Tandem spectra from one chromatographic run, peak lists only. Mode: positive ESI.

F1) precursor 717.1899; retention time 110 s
526.1290	84
527.1296	35
528.1325	55
529.1288	26
539.1347	37
540.1382	24
541.1387	23
585.1429	93
586.1423	50
587.1409	100
588.1422	23
589.1376	50
598.1514	36
599.1520	42
600.1479	79
601.1530	26
602.1464	35
659.1618	21

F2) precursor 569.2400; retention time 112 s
363.1149	15
376.1133	13
377.1298	56
378.1396	100
379.1456	26
391.1480	34
392.1525	65
393.1513	31
436.1383	40
437.1460	78
438.1490	19
450.1495	24
451.1588	90
452.1604	37
495.1421	25
509.1547	20
510.1628	18
511.1603	16

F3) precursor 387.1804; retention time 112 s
51.0165	9
53.0329	4
66.0343	3
75.0159	4
77.0297	64
78.0311	8
79.0450	72
80.0477	8
91.0426	8
103.0416	32
104.0485	4
105.0578	100
106.0599	17
115.0402	4
200.0378	13
201.0444	8
229.0366	5
230.0661	5

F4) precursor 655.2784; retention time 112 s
405.1557	31
419.1738	12
463.1530	32
464.1662	55
465.1612	25
477.1656	14
478.1788	62
479.1779	12
522.1639	15
523.1690	100
524.1746	22
536.1726	13
537.1858	99
538.1907	59
581.1638	19
595.1802	17
596.1872	23
597.1966	13

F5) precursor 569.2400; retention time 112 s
363.1279	12
377.1329	64
378.1400	100
379.1448	34
391.1521	43
392.1536	83
393.1556	13
405.1575	9
435.1331	14
436.1418	59
437.1489	70
438.1515	29
450.1560	28
451.1624	87
452.1662	37
495.1480	16
509.1649	10
510.1695	19

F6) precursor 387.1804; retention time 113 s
51.0179	9
65.0314	6
77.0302	63
78.0323	14
79.0454	40
80.0486	5
91.0434	7
103.0442	37
105.0219	5
105.0583	100
106.0600	6
115.0429	4
128.0378	4
200.0411	27
201.0476	18
202.0522	8
213.0456	4
229.0440	10

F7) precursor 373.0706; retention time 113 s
65.0380	10
77.0381	43
89.0389	22
101.0376	10
103.0524	12
105.0348	10
115.0531	24
127.0526	9
139.0541	10
189.0677	11
213.0695	42
214.0745	31
215.0836	100
216.0877	12
224.0609	14
226.0763	17
242.0690	23
243.0751	10

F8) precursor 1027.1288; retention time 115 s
189.0502	7
196.9957	100
198.0004	8
301.0124	7
321.0098	4
329.0053	46
330.0023	10
338.0669	4
350.9791	31
351.9914	15
355.9841	4
380.9828	4
478.9919	4
496.9940	5
524.9924	42
525.9881	8
527.0106	4
797.0008	4

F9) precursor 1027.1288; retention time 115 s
188.0635	8
197.0198	100
198.0228	7
217.0600	5
229.1697	4
308.0634	7
320.0407	4
329.0464	12
331.0486	3
351.0252	41
352.0327	15
353.0260	7
381.0341	9
479.0416	3
482.0665	6
525.0571	27
526.0599	6
527.0650	5

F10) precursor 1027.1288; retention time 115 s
117.0454	7
196.9981	100
198.0039	28
199.0018	3
245.0366	4
302.0362	5
324.0370	4
329.0079	16
330.0014	12
350.9851	16
351.9947	14
352.9868	3
364.9893	15
380.9871	3
524.9953	12
525.9084	6
525.9849	10
527.0092	4

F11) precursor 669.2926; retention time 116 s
405.1575	10
419.1743	12
463.1572	12
464.1690	48
465.1740	10
477.1746	9
478.1821	44
523.1752	39
524.1816	20
536.1786	15
537.1891	100
538.1906	38
551.2019	34
552.2070	13
595.1828	7
596.1965	10
609.2143	8
610.2132	16

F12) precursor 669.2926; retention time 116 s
419.1735	10
463.1572	13
464.1654	23
477.1716	14
478.1823	42
479.1810	12
492.1934	9
523.1740	46
524.1776	13
536.1848	17
537.1907	100
538.1899	58
539.1882	11
551.2035	46
552.2061	17
595.1904	14
596.1896	11
610.2034	12

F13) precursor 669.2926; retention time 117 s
405.1621	13
463.1601	19
464.1752	27
465.1671	13
465.1853	11
477.1700	12
478.1814	39
479.1860	15
523.1729	36
524.1771	9
536.1790	15
537.1912	100
538.1929	37
539.1991	9
551.2007	48
552.2043	28
595.1842	16
610.2059	11

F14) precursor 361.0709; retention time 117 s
68.9885	8
69.9916	5
77.0303	100
78.0332	9
89.0298	6
91.0438	8
101.0254	7
103.0423	75
105.0203	48
115.0430	9
127.0405	5
129.0211	9
131.0340	10
147.0285	7
159.0252	6
202.0553	55
203.0594	9
213.0450	11

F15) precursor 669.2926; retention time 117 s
405.1562	16
419.1754	16
463.1598	11
464.1641	38
465.1740	12
478.1765	25
479.1858	23
491.1932	10
492.1924	13
523.1799	26
524.1654	14
536.1823	13
537.1887	100
538.1923	49
551.2019	66
595.1982	11
596.1863	18
610.2097	12

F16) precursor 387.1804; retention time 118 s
51.0169	4
55.0123	2
61.0216	1
65.0317	2
69.0230	3
73.0190	3
76.9534	1
77.0300	52
78.0306	6
79.0455	55
80.0495	3
91.0435	13
93.0603	2
103.0419	19
104.0480	5
105.0578	100
106.0601	12
128.0428	4

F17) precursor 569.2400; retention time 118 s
363.1170	12
376.1193	16
377.1321	64
378.1378	100
379.1426	29
391.1454	47
392.1536	80
393.1592	17
406.1641	10
436.1401	28
437.1483	70
438.1443	23
449.1466	14
450.1494	24
451.1602	81
452.1639	40
466.1730	13
509.1592	16

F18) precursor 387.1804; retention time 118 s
51.0185	2
65.0304	2
69.0234	5
73.0200	2
77.0294	73
78.0312	3
79.0451	56
80.0483	10
91.0427	13
92.0454	5
93.0561	2
103.0426	28
104.0453	2
105.0579	100
106.0599	13
119.0369	3
141.9710	2
185.0980	1

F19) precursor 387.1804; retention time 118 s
51.0164	15
55.0116	9
56.0517	2
59.0420	3
65.0319	10
77.0294	72
79.0443	62
81.0216	4
91.0442	12
93.0606	4
99.0317	2
103.0412	20
104.0470	4
105.0573	100
106.0596	13
107.0473	2
156.0561	2
378.7700	2

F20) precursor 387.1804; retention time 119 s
51.0162	6
55.0473	2
57.0652	2
65.0308	4
66.0355	2
77.0297	58
79.0454	48
91.0415	7
92.0488	2
93.0568	3
101.0115	2
101.0248	4
103.0421	30
105.0580	100
106.0601	13
120.0364	2
128.0465	2
201.0356	2

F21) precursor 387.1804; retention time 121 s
51.0318	9
55.0266	3
65.0500	7
77.0517	62
78.0550	1
79.0675	41
80.0721	5
91.0693	5
103.0720	22
104.0750	3
105.0879	100
106.0903	10
128.0797	2
157.0896	1
214.1112	3
229.1002	2
239.1316	2
268.1212	1

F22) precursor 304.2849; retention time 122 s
55.0484	41
56.0419	100
57.0501	28
57.0626	38
60.0377	79
72.0361	11
74.0521	15
77.0263	19
90.0399	17
118.0757	4
131.0334	13
205.0420	15
216.0677	5

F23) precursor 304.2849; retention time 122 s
55.0482	24
56.0436	100
57.0633	98
58.0581	22
69.0507	12
74.0548	7
92.8869	9
100.0628	15
103.0399	7
154.0459	21
211.9814	4
235.0337	6

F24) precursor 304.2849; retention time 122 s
54.0278	12
55.0466	21
56.0428	100
57.0622	79
58.0574	11
60.0372	22
74.0485	15
74.0930	4
77.0309	14
78.0346	15
88.0649	33
116.0406	13
153.0424	7
179.0374	11

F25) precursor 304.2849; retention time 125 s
55.0486	21
56.0433	100
57.0462	9
57.0639	32
58.0583	10
58.0662	4
60.0404	11
74.0502	16
75.0577	2
78.0331	7
88.0671	42
89.0690	8
90.0242	8
146.0444	7
220.0682	3

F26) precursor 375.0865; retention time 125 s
57.0640	100
77.0309	39
78.0360	6
101.0270	14
107.0479	6
115.0424	10
116.0465	7
117.0562	14
126.0326	10
127.0422	85
128.0451	10
129.0175	7
147.0288	6
155.0333	41
156.0359	10
226.0546	25
227.0557	6
255.0560	8

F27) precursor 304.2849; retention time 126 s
56.0430	100
57.0254	10
57.0632	65
58.0587	17
58.0891	4
60.0394	3
74.0494	25
88.0653	32
91.0432	6

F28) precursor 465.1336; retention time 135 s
105.0334	13
200.0641	15
201.0669	22
202.0765	100
203.0804	20
215.0850	18
216.0915	19
217.0952	15
226.0717	8
227.0856	9
229.0625	19
230.0711	32
245.0934	28
246.0953	7
247.1009	6
257.0570	17
285.0551	26
286.0580	6

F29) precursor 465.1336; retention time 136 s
65.0358	10
77.0390	9
105.0319	25
200.0601	41
201.0685	50
202.0762	100
203.0789	37
213.0703	10
215.0838	20
216.0897	28
217.1016	16
229.0663	16
230.0703	46
245.0923	27
246.0964	14
257.0574	17
285.0527	24
358.0923	11

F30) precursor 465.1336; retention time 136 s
65.0381	11
77.0381	24
131.0451	7
200.0637	7
201.0678	17
202.0764	100
203.0768	18
215.0847	14
216.0901	14
217.0943	11
228.0856	7
229.0617	20
230.0712	39
245.0945	37
246.0989	17
257.0574	9
285.0504	19
286.0585	9

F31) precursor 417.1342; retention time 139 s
77.0293	64
103.0425	99
104.0439	9
105.0214	100
115.0400	11
116.0468	8
127.0407	20
128.0427	12
129.0537	8
131.0331	16
144.0324	9
147.0267	23
155.0323	25
159.0239	52
165.0509	10
178.0596	10
182.0517	9
255.0485	11

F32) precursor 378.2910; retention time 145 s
55.0534	28
65.0363	9
90.0302	6
92.0477	14
93.0564	25
107.0596	34
108.0656	13
117.0434	7
119.0592	7
166.0670	8
167.0720	100
168.0787	47
169.0837	14
183.0905	19
184.0999	75
185.1022	20
195.0897	18
196.0941	6

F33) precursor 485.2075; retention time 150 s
51.0310	3
55.0634	6
71.0836	4
77.0518	100
78.0549	6
79.0688	18
86.1118	12
91.0702	3
92.0417	12
105.0510	18
106.0542	3
120.0411	6
133.0508	34
135.0671	44
136.0701	3
163.0685	54
164.0694	8
270.1322	3

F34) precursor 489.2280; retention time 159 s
51.0171	2
55.0471	1
65.0303	3
77.0300	13
79.0460	13
80.0482	1
85.0186	1
91.0448	12
103.0421	5
104.0453	2
105.0587	100
106.0618	8
119.0357	5

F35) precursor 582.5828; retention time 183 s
55.0639	17
57.0802	100
58.0820	7
67.0657	9
69.0835	6
70.0774	46
71.0982	25
72.1009	4
73.0445	6
81.0861	4
83.0988	8
84.0942	5
85.1160	17
88.0920	39
95.1063	4
102.1096	12
109.1199	8
311.3523	7

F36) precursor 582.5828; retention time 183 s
55.0640	17
57.0800	100
67.0658	9
69.0808	6
70.0783	57
71.0803	4
71.0987	11
81.0842	13
85.1170	6
88.0911	45
95.1020	4
97.0794	5
102.1104	18
109.1197	8
111.1011	4
199.1699	3
311.3527	4
415.3087	3

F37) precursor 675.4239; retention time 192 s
66.0397	19
67.0531	100
69.0328	64
83.0514	64
93.0704	26
105.0690	42
121.0689	35
146.0291	25
174.1270	17
321.1392	5
375.1508	19

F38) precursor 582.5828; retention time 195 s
57.0866	100
58.0790	9
58.0888	5
67.0742	8
69.0876	13
70.0857	40
71.1057	22
73.0495	5
83.1086	12
85.0894	4
87.0713	6
88.1007	47
106.1191	7
116.1413	4
123.1502	4
132.1381	4
257.2801	4
311.3882	8

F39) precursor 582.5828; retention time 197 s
55.0699	8
57.0861	100
58.0867	7
67.0733	17
69.0897	17
70.0845	53
71.1046	42
73.0473	4
81.0927	6
83.1090	6
88.0997	56
95.1123	12
97.1323	5
102.1224	7
103.1255	3
107.1171	6
311.3779	4
312.3832	4

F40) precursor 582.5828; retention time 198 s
55.0693	5
57.0861	100
58.0816	3
60.0608	2
67.0713	4
69.0888	5
70.0850	36
74.0787	4
82.0948	5
83.1081	3
88.1006	23
95.1140	4
102.1208	11
106.1148	6
258.8365	2
311.3839	5
385.0938	2
556.7066	3

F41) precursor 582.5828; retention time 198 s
55.0701	20
57.0859	100
58.0896	10
67.0749	9
69.0883	9
70.0847	59
71.0879	6
71.1056	38
81.0905	5
83.1072	8
88.1003	47
89.1030	5
95.1126	7
97.1272	7
102.1187	10
106.1170	4
109.1290	7
311.3793	5

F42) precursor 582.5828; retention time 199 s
55.0701	14
57.0520	3
57.0856	100
60.0580	5
67.0738	3
70.0844	39
71.1053	33
73.0476	12
84.0994	4
85.0857	5
88.1000	44
89.1035	5
93.0933	5
95.1134	6
102.1190	5
106.1135	4
300.3534	3
311.3827	8

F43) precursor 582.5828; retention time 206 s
55.0702	10
57.0856	100
69.0876	5
70.0846	26
71.1050	43
81.0915	4
83.1093	3
88.0994	28
89.1020	4
95.1107	8
97.1290	3
102.1206	8
105.1056	2
106.1147	4
139.1132	2
208.0060	3
311.3792	2
312.3735	3

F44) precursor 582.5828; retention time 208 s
55.0692	7
57.0857	100
69.0887	14
70.0851	27
71.1041	36
81.0935	6
83.1074	7
88.0997	33
89.1037	5
91.0790	3
95.1112	5
102.1194	9
105.0964	5
106.1151	9
147.1580	3
250.1355	6
306.2059	8
311.3819	4

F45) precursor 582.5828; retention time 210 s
55.0691	6
57.0855	100
58.0874	6
67.0705	6
69.0887	6
70.0845	36
71.1051	30
74.0831	3
81.0929	3
87.0653	4
88.0997	33
95.1123	8
97.0897	3
102.1181	7
105.1016	5
106.1152	5
250.1314	12
306.2074	10

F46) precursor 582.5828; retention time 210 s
55.0695	7
57.0859	100
58.0808	9
58.0900	6
69.0883	19
70.0849	34
71.0882	10
71.1052	28
73.0480	4
83.1077	8
88.1000	42
102.1197	9
106.1137	7
156.0620	5
170.0842	4
250.1313	17
306.2079	6
311.3779	7

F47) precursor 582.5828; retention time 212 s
55.0686	7
57.0490	3
57.0857	100
58.0819	8
68.0756	8
69.0880	8
70.0841	35
71.0814	3
71.1049	37
83.1065	5
88.0996	47
89.1036	9
102.1212	7
105.0209	4
106.1159	6
109.1316	3
250.1317	5
357.4398	4

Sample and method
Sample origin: Antarctic bacteria
Instrument: Agilent QTOF
This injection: medium: YES
Project: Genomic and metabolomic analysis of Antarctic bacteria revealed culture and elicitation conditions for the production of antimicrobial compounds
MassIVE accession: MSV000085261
